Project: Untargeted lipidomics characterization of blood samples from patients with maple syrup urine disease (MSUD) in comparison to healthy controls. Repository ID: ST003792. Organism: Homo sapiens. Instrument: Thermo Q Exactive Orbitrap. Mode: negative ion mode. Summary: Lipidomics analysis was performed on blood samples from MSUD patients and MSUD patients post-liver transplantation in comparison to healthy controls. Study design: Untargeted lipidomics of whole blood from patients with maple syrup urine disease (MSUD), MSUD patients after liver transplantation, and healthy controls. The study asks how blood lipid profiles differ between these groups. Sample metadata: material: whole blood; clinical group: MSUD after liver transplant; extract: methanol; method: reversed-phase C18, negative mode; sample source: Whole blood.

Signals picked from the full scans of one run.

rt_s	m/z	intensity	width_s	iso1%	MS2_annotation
153	307.2643	1.2e6	4	23
153	890.5761	1.2e6	7	47
153	479.3201	9.6e5	4	27
153	886.5451	8.7e5	10	52
153	415.3067	3.1e5	4	23
155	595.4945	2.7e6	6	38	C36H67O6-
155	786.4931	1.4e6	9	45	C41H73NO11P-
155	369.3010	6.6e5	4	25
155	477.3586	4.4e5	3	31
155	840.5029	3.5e5	13	52
155	590.3829	6.2e5	3	33
155	495.4057	4.7e5	4	29
156	818.5193	9.4e5	5	49	C42H77NO12P-
156	415.3217	4.5e5	4	30
157	866.5191	2.9e5	8	52
157	295.2641	2.8e5	4	21
157	493.3359	1.1e6	3	30
158	932.5872	5.5e5	6	51
158	892.5901	3.7e5	9	53
158	917.5401	3.2e5	5	50
158	810.4931	2.9e5	17	52
159	848.5659	1.5e7	5	49
159	842.5188	2.7e6	7	51	C44H77NO12P-
159	383.3167	5.4e5	5	24
159	475.3428	3.5e5	3	-
159	868.5341	3.3e5	9	51
159	834.5507	3.0e5	9	50
160	830.5191	1.2e6	7	42	C43H77NO12P-
160	731.4876	5.5e5	5	41
160	720.8971	4.0e5	4	101
160	768.4825	2.8e5	9	48
161	283.2640	2.2e8	4	20
161	567.5355	6.8e6	4	42
161	613.5595	2.7e6	4	43
161	365.2671	2.5e6	4	22
161	201.9278	1.0e6	4	-
161	1072.8154	7.7e5	4	57
161	687.4609	2.9e5	5	44
161	397.3687	2.8e5	3	-
162	746.4981	2.1e6	5	40	C39H73NO10P-
162	874.5815	1.9e6	7	53
162	846.5501	1.7e6	5	54
163	772.5134	1.6e6	6	47
163	309.2799	1.6e6	3	21
163	872.5661	9.3e5	9	55
163	916.5923	5.6e5	9	54
163	870.5501	5.2e5	10	47
163	918.6068	4.9e5	7	48
163	862.5815	3.8e5	8	49
163	858.5500	3.2e5	6	55
163	770.4983	1.5e6	7	45
163	812.5087	1.0e6	16	45
163	840.5396	5.9e5	9	46
163	794.4983	4.2e5	7	-
163	551.4685	2.9e5	4	41
164	814.5243	3.1e6	5	48
164	796.5139	1.3e6	11	45
164	417.3223	9.0e5	4	24
164	158.9744	8.1e5	52	-
164	842.5558	7.3e5	6	45
164	680.4512	5.9e5	4	39
164	459.3483	3.5e5	2	27
164	824.5454	3.0e5	14	44
164	549.4526	3.0e5	8	42
164	577.4841	3.0e5	7	40
166	826.5246	1.2e6	4	46	C44H77NO11P-
166	824.5090	6.6e5	4	56
167	411.3846	3.4e5	3	28
167	397.3324	8.9e5	4	26
167	297.2799	5.1e5	4	20
168	901.6656	1.4e6	5	53
168	329.2882	6.4e5	17	-
168	798.5293	1.4e6	15	47
169	876.5975	5.9e6	5	52	C44H84NO10P [M+CH3COO]-
169	804.5411	5.1e5	6	48
169	832.5711	4.2e6	5	48
169	1141.0912	1.7e6	3	33
169	607.4220	5.1e5	3	41
169	1144.0643	3.2e5	3	34
169	1127.0748	3.0e5	3	-
170	830.5558	3.3e6	6	46
170	802.5250	4.5e5	5	46	C42H77NO11P-
170	800.5428	3.4e5	15	42
171	757.9157	5.8e5	3	75
171	774.5292	5.8e5	5	44
171	557.4574	4.0e5	5	41
171	854.5549	3.2e5	6	54
171	854.4982	1.5e6	3	54
171	705.5193	1.3e6	3	42
171	856.5709	6.3e5	7	46
171	899.6501	5.2e5	4	63
171	411.3481	3.8e5	5	27
171	826.5607	3.1e5	9	55
172	1151.7059	1.5e6	3	65
172	830.4984	1.1e6	4	53
172	794.5087	7.6e5	4	44
172	900.5974	4.0e5	8	51
172	728.4877	3.5e5	6	40
172	902.6121	2.9e5	7	56
173	482.2546	1.2e6	5	55
173	754.5032	7.2e5	10	42
173	375.2937	5.3e5	14	21
173	965.5164	2.8e5	4	53
174	311.2957	4.5e6	4	22
174	731.5351	1.1e6	4	-
174	679.3174	8.1e5	3	-
174	756.5186	5.2e5	11	50
174	780.5188	4.4e5	14	-
174	824.5084	3.2e5	4	52
175	389.3095	6.0e6	17	24
175	834.5861	2.7e6	6	47	C42H82NO9P [M+CH3COO]-
176	806.4988	8.7e5	5	-
176	807.5026	7.8e5	4	-
176	719.5351	5.5e5	3	46
176	337.3114	5.3e5	4	25
176	483.2604	2.8e5	7	43
177	459.3270	3.2e6	6	36
177	857.5188	3.0e6	4	50
177	732.5176	1.0e6	5	42
177	777.5768	5.5e5	4	46
177	833.5185	3.2e6	3	-	C43H79O13P [M-H]-
177	832.5138	1.8e6	4	-
177	860.6017	1.2e6	6	51	C44H84NO9P [M+CH3COO]-
177	782.4979	1.2e6	3	47
177	730.5034	8.4e5	11	42	C39H73NO9P-
177	425.3638	6.9e5	4	30
177	782.5341	6.2e5	9	51
177	758.5338	4.9e5	7	45
177	758.4979	2.7e5	4	43
178	883.5345	1.6e6	3	56	PI 38:5, C47H81O13P [M-H]-
178	858.5866	1.0e6	7	51
178	580.3393	7.5e5	3	36
178	775.5613	3.4e5	3	44
178	859.5330	1.3e6	4	43
179	808.5139	8.1e6	5	51
179	784.5132	9.4e5	5	46	C42H75NO10P-
179	984.6354	3.3e5	5	60
180	733.5506	1.8e7	3	44
180	796.5138	7.6e5	4	42	C43H76NO10P [M-H]-
180	659.5122	6.7e5	2	-
180	719.4661	4.9e5	3	41
180	719.5344	3.6e5	3	53
180	871.5344	3.0e5	3	-
180	645.4502	2.9e5	3	-
181	734.4988	6.1e5	3	-
181	883.6545	4.4e5	4	46
181	439.3792	3.7e5	5	27
181	736.5162	3.5e5	3	42
182	759.5659	1.3e7	4	46
182	564.3441	5.4e6	3	37
182	671.4660	4.9e6	4	42	PA 34:2, C37H69O8P [M-H]-
182	760.5145	3.8e6	4	43
182	695.4658	1.6e6	3	43
182	887.6853	1.5e6	3	54
182	909.5494	7.8e5	4	49	PI 40:6, C49H83O13P [M-H]-
182	856.5118	5.7e5	3	-
182	519.3477	5.2e5	5	38
182	845.5064	4.8e5	3	-
182	685.5279	4.3e5	3	-
182	862.6140	3.9e5	9	46
182	745.5507	2.9e5	3	37
183	834.5291	3.0e7	3	59	PS 40:6, C46H78NO10P [M-H]-
183	721.4801	5.4e5	4	51
183	747.5196	4.9e5	3	71
183	1285.7631	4.6e5	3	75
183	1225.7427	3.1e5	3	-
183	810.5292	9.6e7	4	50
183	885.5498	2.9e7	3	53
183	861.5498	5.0e6	3	49	PI 36:2, C45H83O13P [M-H]-
183	697.4814	1.3e6	4	43
183	832.5115	9.9e5	5	47
183	911.5646	7.6e5	4	52
183	297.1529	5.8e5	18	19
184	786.5292	9.2e6	4	43	C42H78NO10P [M-H]-
185	836.5438	2.1e7	4	51
185	747.5660	6.5e6	3	49
185	824.5448	2.1e6	4	45	C45H79NO10P-
185	339.3266	1.3e6	3	22
185	885.6695	8.9e5	5	55
185	365.3423	5.1e5	4	30
185	779.5923	4.4e5	3	43
185	858.5256	3.2e5	4	-
186	887.5610	4.6e6	5	53
186	647.4659	8.9e5	3	38
186	777.5769	8.7e5	3	43	C39H79N2O7P [M+CH3COO]-
186	774.5302	6.2e5	3	43
186	141.0156	5.4e5	5	-
186	1082.6836	4.8e5	3	74
186	773.5349	3.6e5	4	-
186	811.9624	3.2e5	3	111
186	812.5408	2.1e7	5	47
186	673.4815	7.6e6	3	40	PA 34:1, C37H71O8P [M-H]-
186	773.5821	4.2e5	3	-
186	850.5597	4.1e5	7	-
186	453.3949	3.6e5	3	35
186	686.4776	2.9e5	3	-
186	760.4878	2.7e5	3	-
187	762.5315	8.6e6	4	44
187	796.5492	4.2e5	4	52
187	1376.0486	3.1e5	3	103
188	761.5815	1.2e8	5	46
188	838.5599	1.8e7	6	51
188	687.5431	4.0e6	5	38
188	920.6316	3.6e6	3	51
188	1466.1578	2.7e6	3	-
188	863.5653	2.3e6	3	-
188	723.4973	1.6e6	5	53	PA 38:4, C41H73O8P [M-H]-
188	913.5812	6.7e5	5	64	PI 40:4, C49H87O13P [M-H]-
188	737.5370	6.3e5	5	45
188	861.6115	4.2e5	4	-
189	788.5453	3.2e7	4	47
189	699.4975	2.3e6	5	43	PA 36:2, C39H73O8P [M-H]-
189	1493.1202	1.1e6	4	-
189	786.5044	6.8e5	4	-	C43H74NNaO8P-
189	353.3424	3.6e5	5	24
190	864.5756	1.3e7	4	53
190	787.5973	6.6e6	4	43
190	736.4925	3.1e6	5	45	PE 36:5, C41H72NO8P [M-H]-
190	812.9700	1.7e6	5	89
190	799.9624	6.4e5	4	113
190	777.5502	4.0e5	4	-
191	840.5756	3.8e7	4	50
191	764.5956	4.2e6	6	25
191	712.4925	2.6e6	4	37	PE 34:3, C39H72NO8P [M-H]-
191	890.5908	1.1e6	4	53
191	826.5599	9.1e5	4	45
191	707.5021	7.6e5	4	65
191	725.5165	6.8e5	6	-
191	822.5649	6.4e5	4	41
191	744.4978	6.0e5	4	47
191	852.5750	5.8e5	5	63
191	772.5502	4.8e5	3	-
191	733.5214	3.7e5	4	-
191	467.4104	3.0e5	4	-
191	235.9732	2.7e5	5	-
192	816.5760	1.6e8	5	50	PC 34:2, C42H80NO8P [M+CH3COO]-
192	738.5080	1.3e8	4	46
192	762.5077	1.0e8	4	48	C43H74NO8P [M-H]-
192	720.4973	2.2e7	4	-	C41H71NO7P-
192	866.5898	8.9e6	5	49
192	802.5605	4.1e6	4	47	PC 33:2, C41H78NO8P [M+CH3COO]-
192	311.1686	3.6e6	5	21
192	775.5971	3.5e6	5	59
192	325.1842	3.1e6	5	22	C18H29O3S-
192	339.1997	2.0e6	5	18
192	675.4969	1.2e6	4	-
192	141.0155	1.1e6	4	-
192	297.1528	1.0e6	5	-
192	778.5609	9.3e5	5	44
192	726.5121	6.2e5	4	-
192	828.5751	5.9e5	7	63
192	265.1478	4.7e5	5	-
192	820.5523	4.0e5	5	-
192	774.5691	3.9e5	7	-
192	794.5327	3.8e5	4	-
192	770.5672	3.6e5	5	-
192	771.5735	3.1e5	5	-
192	724.5630	3.0e5	4	-
193	764.5219	5.9e7	5	48	PE 38:5, C43H76NO8P [M-H]-
193	714.5080	3.6e7	5	44	PE 34:2, C39H74NO8P [M-H]-
193	842.5905	3.3e7	5	50
193	367.3580	1.3e6	4	29
193	702.5129	1.2e6	5	38
193	1473.0690	1.0e6	4	-
193	878.5924	3.7e5	4	-
193	820.5112	3.0e5	6	-
195	792.5762	2.9e7	4	46
195	789.6127	1.7e7	4	48
195	746.5132	1.5e7	6	49
195	830.5915	3.0e6	4	57	PC 35:2, C43H82NO8P [M+CH3COO]-
195	813.9778	2.9e6	4	94
195	824.5808	1.6e6	5	61
195	800.5812	1.5e6	4	-	C44H83NO9P-
195	854.5916	8.2e5	4	51	C46H84NO8P [M+HCOO]-
195	795.5831	7.4e5	6	-
195	141.0155	5.8e5	5	-
195	850.5966	5.3e5	4	62
195	1475.0860	4.7e5	3	-
195	715.5754	4.3e5	4	-
195	753.5671	3.7e5	7	-
195	776.5229	3.3e5	4	-
195	843.9865	2.9e5	7	75
196	826.5967	1.8e6	6	51
196	752.5234	1.1e6	4	43
196	805.5795	7.7e5	6	-
196	720.6146	3.2e5	8	47
196	818.5918	9.3e7	4	49
196	722.5131	3.3e7	4	45
196	772.5286	8.9e6	4	53
196	892.6075	2.8e6	4	50
196	815.6287	1.8e6	4	54
196	690.5079	1.8e6	5	45	PE 32:0, C37H74NO8P [M-H]-
196	852.6117	1.4e6	4	-
196	1393.8560	8.0e5	4	79
196	900.5953	5.4e5	4	-
196	728.5248	4.3e5	4	62
196	1367.8406	3.6e5	4	86
198	748.5284	3.1e7	4	47
198	868.6071	1.3e7	4	51	PC 38:4, C46H84NO8P [M+CH3COO]-
198	790.5367	5.5e6	8	47
198	698.5131	2.2e6	4	47	C39H74NO7P [M-H]-
198	1476.1005	1.1e6	4	96
198	841.6441	7.5e5	4	51
198	792.6316	3.8e5	5	-
198	381.3737	3.4e5	8	-
198	716.5236	6.4e7	4	44
198	844.6072	4.9e7	4	52	PC 36:2, C44H84NO8P [M+CH3COO]-
198	806.5901	1.0e6	4	45
198	760.5283	7.8e5	4	51
198	803.6303	5.2e5	4	-
198	1485.0744	4.7e5	5	-
198	1468.0691	3.3e5	4	50
199	766.5391	3.9e7	4	50
199	742.5394	3.0e7	4	47
199	596.5259	1.6e7	3	38
199	792.5531	6.2e6	5	52	PE 40:5, C45H80NO8P [M-H]-
199	832.6073	2.7e6	4	47
199	736.5289	2.3e6	4	48
199	894.6213	1.2e6	7	56
199	867.6597	1.2e6	4	40
199	776.5816	5.4e5	4	-
200	870.6216	9.1e6	5	52
200	804.6119	4.5e6	3	48
200	599.5004	4.1e6	3	-
200	533.4060	3.3e6	16	39
200	778.5971	2.3e6	3	-	C40H82NO7P [M+CH3COO]-
200	536.5044	2.1e6	3	36	C34H66NO3-
200	572.4813	2.0e6	3	-
200	730.5394	1.9e6	4	44
200	802.5974	1.7e6	3	48
200	762.5440	1.3e6	4	49
200	473.3848	7.8e5	16	31
200	855.6635	6.7e5	6	-
200	582.5103	5.9e5	3	55
200	673.5053	4.7e5	3	-
200	674.5112	4.0e5	6	-
200	878.6277	2.8e5	5	47
201	774.5444	2.6e7	4	52
201	700.5287	2.0e7	4	42	C39H76NO7P [M-H]-
201	820.6072	1.0e7	4	49
201	817.6443	7.4e6	4	46
201	1395.8718	6.4e6	4	73
201	1369.8565	3.0e6	4	74
201	1335.8505	1.9e6	4	73
201	854.6275	1.4e6	4	50
201	830.6277	9.5e5	6	-
201	1309.8346	8.1e5	4	79
201	896.6373	7.5e5	6	61
201	395.3891	6.2e5	4	29
201	623.4897	5.3e5	4	-
201	800.5588	4.6e5	6	-
201	880.6448	3.0e5	7	53
202	750.5443	7.4e7	5	48
202	776.5593	3.2e7	5	50
202	595.5419	3.1e7	4	40
202	869.6754	2.9e7	4	53
202	846.6227	2.8e7	5	52
202	843.6598	1.1e7	5	54
202	726.5445	1.1e7	5	46	C41H77NO7P-
202	794.5705	5.5e6	4	53
202	598.5168	4.3e6	4	-
202	581.5266	8.4e5	6	-
204	744.5551	2.7e7	5	48
204	770.5702	2.1e6	4	64	PE 38:2, C43H82NO8P [M-H]-
204	675.5203	2.1e6	6	-
204	764.5598	1.2e6	5	52	C44H80NO7P [M-H]-
204	1048.7585	1.1e6	4	-
204	1192.7935	1.0e6	6	-
204	873.6428	8.6e5	4	-
204	767.6064	8.2e5	7	-
204	1383.8718	7.2e5	5	-
204	795.6366	5.5e5	6	81
204	593.3727	4.3e5	11	41
205	1397.8877	1.9e7	4	76
205	857.6758	6.7e6	5	53
205	1337.8665	5.7e6	4	75
205	1030.7408	4.0e6	4	67
205	831.6611	2.4e6	5	48
205	806.6283	2.2e6	5	51	C42H86NO7P [M+CH3COO]-
205	755.5822	2.1e6	6	-
205	802.5749	9.8e5	5	54	C47H81NO7P-
205	1423.9036	9.7e5	4	75
205	887.6860	8.0e5	5	50
205	1413.8840	6.1e5	4	82
205	601.5161	6.0e5	5	-
205	610.5413	5.4e5	5	48
205	883.6932	4.7e5	4	-
205	882.6590	2.8e5	5	-
205	155.3219	2.7e5	6	-
206	845.6756	3.8e7	5	51
206	778.5754	2.9e7	5	53
206	728.5602	2.2e7	5	47	C41H80NO7P [M-H]-
206	651.5207	4.1e6	5	-
208	871.6912	1.0e8	5	55
208	623.5734	2.0e7	4	-
208	769.6231	3.4e6	5	47
208	797.6527	2.2e6	5	52
208	804.5902	1.9e6	5	-
208	754.5716	1.7e6	9	-	C43H82NO7P [M-H]-
208	1194.8088	1.6e6	5	71
